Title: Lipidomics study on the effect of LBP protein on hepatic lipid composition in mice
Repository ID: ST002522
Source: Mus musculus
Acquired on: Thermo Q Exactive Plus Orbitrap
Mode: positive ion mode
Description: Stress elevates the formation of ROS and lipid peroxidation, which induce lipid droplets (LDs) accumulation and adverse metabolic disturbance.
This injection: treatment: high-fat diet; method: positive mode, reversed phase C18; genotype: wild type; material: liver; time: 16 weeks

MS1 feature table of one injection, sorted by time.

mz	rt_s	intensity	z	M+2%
790.563	618	1.3e6	-	-
858.600	618	1.0e6	1	-
869.655	619	5.0e5	-	-
587.469	620	1.4e6	-	-
582.512	620	1.1e6	1	-
679.473	622	1.8e6	-	-
686.576	622	1.3e6	-	-
337.275	622	3.6e5	-	-
279.094	622	3.0e5	-	-
419.317	622	2.3e5	-	-
768.557	623	2.6e6	-	-
267.196	623	3.4e5	-	-
818.610	624	1.6e6	1	-
830.641	624	1.1e6	1	-
870.554	624	1.1e6	-	-
843.086	624	1.0e6	2	-
845.653	624	7.3e5	-	-
1619.183	624	5.8e5	1	-
866.543	624	5.4e5	-	-
907.557	624	5.4e5	-	-
938.545	624	5.0e5	-	-
906.555	624	5.0e5	-	-
1213.381	624	4.6e5	-	-
1594.682	626	2.3e6	1	24
805.578	626	1.8e6	2	-
1600.152	626	1.5e6	-	-
1190.391	626	1.4e6	2	-
839.573	626	1.0e6	2	-
814.064	626	9.5e5	-	-
1583.184	626	9.4e5	2	-
945.573	626	9.0e5	-	-
269.212	626	7.9e5	-	-
412.779	626	7.8e5	2	-
202.143	626	7.7e5	-	-
886.530	626	7.7e5	-	-
1236.383	626	4.9e5	-	-
684.559	626	4.4e5	-	-
355.286	626	4.3e5	-	-
202.399	626	3.3e5	-	-
296.231	626	2.7e5	-	-
